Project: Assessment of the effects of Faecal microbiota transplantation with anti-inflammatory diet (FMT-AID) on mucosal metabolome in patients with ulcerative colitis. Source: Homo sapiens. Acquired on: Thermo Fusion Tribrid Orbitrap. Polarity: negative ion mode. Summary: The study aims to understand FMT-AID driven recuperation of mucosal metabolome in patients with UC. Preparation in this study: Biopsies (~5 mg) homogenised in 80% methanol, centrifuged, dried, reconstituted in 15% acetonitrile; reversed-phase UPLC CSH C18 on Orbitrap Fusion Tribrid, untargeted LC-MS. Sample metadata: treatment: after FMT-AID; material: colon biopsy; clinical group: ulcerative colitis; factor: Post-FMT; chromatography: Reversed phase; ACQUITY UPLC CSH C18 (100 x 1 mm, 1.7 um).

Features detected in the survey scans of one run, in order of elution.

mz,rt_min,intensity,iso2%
196.9851,6.26,1.6e4,-
211.0612,6.26,1.5e4,-
385.8739,6.26,1.3e4,-
193.9519,6.26,1.1e4,-
134.8647,6.26,1.0e4,-
201.0769,6.26,9.1e3,-
135.9019,6.26,6.7e3,-
200.9863,6.26,6.6e3,-
565.0481,6.29,7.5e4,-
180.0302,6.29,7.2e4,-
233.1032,6.29,4.2e4,-
413.2408,6.29,1.9e4,-
166.9243,6.29,1.9e4,-
324.5294,6.29,1.3e4,-
106.0192,6.29,6.8e3,-
627.1226,6.29,6.7e3,-
73.0293,6.29,6.0e3,-
90.9937,6.32,4.3e4,-
315.0964,6.32,1.9e4,-
502.1182,6.32,1.0e4,-
246.9366,6.32,8.2e3,-
305.0182,6.32,7.1e3,-
190.8884,6.32,6.7e3,-
232.9351,6.32,5.5e3,-
252.0879,6.35,1.0e5,-
164.9272,6.35,5.0e4,-
91.0128,6.35,3.9e4,-
206.9727,6.35,3.3e4,-
435.1340,6.35,2.2e4,-
203.0925,6.35,1.9e4,-
154.9749,6.35,1.2e4,-
222.9503,6.35,1.0e4,-
174.9605,6.35,8.6e3,-
225.0170,6.35,8.2e3,-
309.8565,6.35,6.7e3,-
191.9463,6.38,3.1e4,-
263.1039,6.38,1.9e4,-
414.2136,6.38,1.7e4,-
652.0819,6.38,1.0e4,-
451.1603,6.38,8.5e3,-
354.9574,6.38,6.1e3,-
176.9603,6.41,1.7e4,-
544.2739,6.41,1.4e4,-
580.2564,6.41,8.6e3,-
137.0355,6.41,7.1e3,-
85.0293,6.41,6.6e3,-
91.0130,6.44,3.5e4,-
196.9853,6.44,1.6e4,-
193.9918,6.44,7.2e3,-
150.9826,6.44,7.0e3,-
224.0565,6.47,8.2e4,-
601.2955,6.47,1.9e4,-
177.9570,6.47,1.7e4,-
292.0441,6.47,8.1e3,-
333.9638,6.47,7.9e3,-
263.0368,6.49,2.4e4,-
388.9510,6.49,1.3e4,-
379.9221,6.49,7.3e3,-
105.0192,6.49,6.5e3,-
210.0408,6.52,1.0e5,-
872.4857,6.52,2.4e4,-
114.9897,6.52,1.4e4,-
458.0778,6.52,1.3e4,-
211.9180,6.52,1.2e4,-
160.9392,6.52,8.3e3,-
127.0035,6.52,7.0e3,-
84.9905,6.52,5.8e3,-
122.0327,6.55,2.2e4,-
145.9416,6.55,7.7e3,-
205.0870,6.55,7.1e3,-
114.0559,6.55,6.7e3,-
91.0128,6.58,3.3e4,-
421.0132,6.58,2.0e4,-
148.0403,6.58,1.7e4,-
176.9520,6.58,9.6e3,-
261.1247,6.58,8.1e3,-
444.1892,6.58,7.5e3,-
130.9835,6.58,6.7e3,-
143.9333,6.58,6.6e3,-
898.5013,6.61,1.7e4,-
330.2037,6.61,1.2e4,-
312.1567,6.61,1.1e4,-
174.9300,6.61,7.2e3,-
325.9013,6.61,6.1e3,-
339.9719,6.61,5.8e3,-
327.0724,6.64,4.2e4,-
758.8693,6.64,2.7e4,-
91.0137,6.64,2.3e4,-
124.0402,6.64,2.0e4,-
300.1931,6.64,8.1e3,-
345.9859,6.64,6.5e3,-
183.0299,6.64,6.5e3,-
295.9712,6.64,5.5e3,-
150.0559,6.67,9.1e4,-
402.1343,6.67,8.7e4,-
650.7917,6.67,3.9e4,-
90.9939,6.67,3.8e4,-
330.0210,6.67,3.6e4,-
194.0406,6.67,2.1e4,-
489.5716,6.67,1.9e4,-
411.0813,6.67,1.4e4,-
196.9850,6.67,1.3e4,-
406.9560,6.67,1.1e4,-
218.9635,6.67,7.3e3,-
232.9319,6.67,7.2e3,-
336.8908,6.67,7.1e3,-
330.9210,6.67,6.7e3,-
338.9685,6.70,4.4e4,-
293.9713,6.70,2.6e4,-
173.5395,6.70,2.2e4,-
819.3922,6.70,1.5e4,-
398.0084,6.70,1.4e4,-
195.0430,6.70,1.3e4,-
276.9686,6.70,9.7e3,-
248.0777,6.70,7.6e3,-
174.9604,6.70,7.4e3,-
68.9955,6.70,5.4e3,-
324.0040,6.73,4.3e4,-
194.0507,6.73,2.0e4,-
256.0803,6.73,1.9e4,-
141.0556,6.73,1.1e4,-
306.0598,6.73,9.4e3,-
118.0508,6.73,6.9e3,-
608.0796,6.73,6.0e3,-
149.0243,6.76,4.2e4,-
181.0482,6.76,2.5e4,-
332.1255,6.76,1.5e4,-
456.2467,6.76,1.3e4,-
324.9893,6.76,8.1e3,-
459.9790,6.76,7.9e3,-
342.1672,6.76,7.4e3,-
314.0236,6.76,7.3e3,-
316.8876,6.76,6.9e3,-
178.9777,6.79,5.0e4,-
362.1759,6.79,2.4e4,-
194.0511,6.79,2.1e4,-
252.0047,6.79,1.9e4,-
194.0754,6.79,1.3e4,-
254.0017,6.79,8.7e3,-
194.0532,6.79,8.6e3,-
107.0375,6.79,7.3e3,-
150.9823,6.79,6.9e3,-
379.9221,6.79,6.1e3,-
465.9958,6.79,6.0e3,-
167.0713,6.79,5.6e3,-
131.9473,6.79,5.6e3,-
91.0131,6.82,3.6e4,-
391.9915,6.82,1.8e4,-
413.2044,6.82,1.6e4,-
209.0851,6.82,1.0e4,-
174.9604,6.82,8.5e3,-
172.0614,6.82,6.6e3,-
743.4065,6.85,3.1e4,-
241.1195,6.85,2.1e4,-
326.2088,6.85,9.9e3,-
193.0381,6.85,9.1e3,-
100.0038,6.85,6.2e3,-
327.1177,6.88,2.6e4,-
357.2146,6.88,1.1e4,-
229.1195,6.88,1.0e4,-
172.9579,6.88,8.1e3,-
105.0192,6.88,6.9e3,-
202.9610,6.88,6.3e3,-
678.2965,6.91,5.0e4,-
90.9937,6.91,4.4e4,-
194.0154,6.91,1.7e4,-
385.2459,6.91,1.4e4,-
333.1128,6.91,1.4e4,-
215.0925,6.91,1.4e4,-
439.0684,6.91,1.1e4,-
151.0593,6.91,9.2e3,-
84.9905,6.91,7.0e3,-
243.1716,6.91,6.6e3,-
203.0925,6.91,6.0e3,-
477.5659,6.91,5.1e3,-
196.0501,6.94,2.7e4,-
166.0226,6.94,2.4e4,-
194.0514,6.94,2.1e4,-
406.1357,6.94,1.5e4,-
194.0771,6.94,1.4e4,-
196.9853,6.94,1.3e4,-
300.1932,6.94,8.6e3,-
254.9392,6.94,7.9e3,-
208.9347,6.94,5.3e3,-
154.0145,6.97,1.9e4,-
344.1829,6.97,1.1e4,-
273.0917,6.97,7.6e3,-
150.9826,6.97,7.1e3,-
116.9426,6.97,6.7e3,-
91.0127,7.00,3.3e4,-
194.0394,7.00,1.5e4,-
89.0337,7.00,1.1e4,-
112.0038,7.00,7.9e3,-
224.9994,7.00,7.8e3,-
443.8655,7.00,7.3e3,-
316.1880,7.03,1.8e4,-
194.0408,7.03,1.3e4,-
143.9343,7.03,6.2e3,-
394.1622,7.06,4.5e4,-
784.4945,7.06,1.4e4,-
